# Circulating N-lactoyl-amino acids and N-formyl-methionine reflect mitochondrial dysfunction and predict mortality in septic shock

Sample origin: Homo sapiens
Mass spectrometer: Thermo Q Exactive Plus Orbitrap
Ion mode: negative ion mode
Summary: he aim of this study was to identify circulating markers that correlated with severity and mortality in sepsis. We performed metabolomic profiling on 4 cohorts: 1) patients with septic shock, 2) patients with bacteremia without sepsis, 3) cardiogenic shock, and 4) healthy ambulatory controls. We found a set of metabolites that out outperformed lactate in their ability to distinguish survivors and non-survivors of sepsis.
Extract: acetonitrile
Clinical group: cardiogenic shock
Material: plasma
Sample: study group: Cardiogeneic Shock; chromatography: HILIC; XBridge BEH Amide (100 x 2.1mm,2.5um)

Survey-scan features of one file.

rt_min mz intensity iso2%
5.05 184.098 1.3e6 -
5.05 120.038 1.1e6 -
5.05 100.031 1.0e6 -
5.05 360.131 1.0e6 -
5.05 306.086 1.0e6 -
5.07 95.014 5.0e6 -
5.07 125.024 2.9e6 -
5.07 83.014 2.5e6 -
5.07 351.141 1.8e6 -
5.07 171.077 1.3e6 -
5.09 181.072 1.7e8 1
5.09 71.014 5.1e7 -
5.09 143.035 3.4e7 -
5.09 217.030 2.3e7 1
5.09 74.024 1.7e7 -
5.09 149.055 9.2e6 -
5.09 241.093 3.6e6 -
5.09 89.043 2.8e6 -
5.09 269.088 2.2e6 -
5.09 163.061 1.9e6 -
5.09 177.040 1.8e6 -
5.09 361.135 1.4e6 -
5.09 259.013 1.2e6 -
5.11 216.036 4.7e6 32
5.11 417.155 1.8e6 -
5.11 543.281 1.2e6 -
5.13 167.066 1.5e7 -
5.13 237.091 1.1e7 6
5.13 132.030 6.9e6 -
5.13 446.203 4.6e6 -
5.13 90.019 3.8e6 -
5.13 299.098 1.8e6 -
5.13 114.020 9.5e5 -
5.14 342.123 1.7e6 -
5.14 155.046 1.5e6 -
5.14 452.223 1.2e6 -
5.16 95.014 7.7e6 -
5.16 125.024 4.4e6 -
5.16 83.014 3.1e6 -
5.16 100.031 2.0e6 -
5.16 153.017 1.1e6 -
5.16 107.035 9.6e5 -
5.18 179.056 2.9e8 1
5.18 89.025 1.3e8 1
5.18 113.024 1.0e8 1
5.18 185.076 7.8e7 1
5.18 161.045 7.4e7 1
5.18 101.025 6.9e7 1
5.18 71.014 6.6e7 1
5.18 119.035 5.6e7 1
5.18 239.077 4.3e7 2
5.18 92.035 4.0e7 -
5.18 118.041 2.8e7 -
5.18 131.035 2.0e7 1
5.18 167.066 1.9e7 -
5.18 359.120 1.8e7 3
5.18 105.038 1.7e7 -
5.18 87.009 1.7e7 1
5.18 149.045 1.6e7 1
5.18 123.048 1.5e7 -
5.18 85.030 1.4e7 8
5.18 222.062 1.3e7 2
5.18 245.097 1.1e7 2
5.18 365.139 1.0e7 2
5.18 221.067 5.2e6 22
5.18 184.073 5.1e6 -
5.18 136.052 4.7e6 -
5.18 72.993 4.7e6 25
5.18 90.019 4.1e6 -
5.18 228.082 3.5e6 -
5.18 154.062 3.1e6 -
5.18 144.038 2.9e6 -
5.18 73.030 2.3e6 -
5.18 72.017 2.3e6 -
5.18 99.009 1.8e6 -
5.18 97.030 1.6e6 -
5.18 225.062 1.4e6 -
5.18 117.038 1.3e6 -
5.18 371.160 1.3e6 -
5.18 115.040 1.3e6 -
5.18 112.017 1.3e6 -
5.18 166.062 1.0e6 -
5.20 227.087 1.2e6 -
5.20 116.928 1.1e6 -
5.22 135.030 5.8e7 1
5.22 367.105 1.2e7 3
5.22 373.125 5.7e6 4
5.22 366.109 3.0e6 -
5.22 102.056 1.7e6 -
5.22 372.130 1.4e6 -
5.22 315.093 1.1e6 -
5.28 278.124 7.3e6 -
5.28 267.110 2.1e6 -
5.28 217.048 2.1e6 -
5.28 284.145 1.7e6 -
5.28 158.082 1.2e6 -
5.28 458.188 1.1e6 -
5.30 167.021 2.2e8 1
5.30 182.032 2.8e7 -
5.30 92.035 5.3e6 -
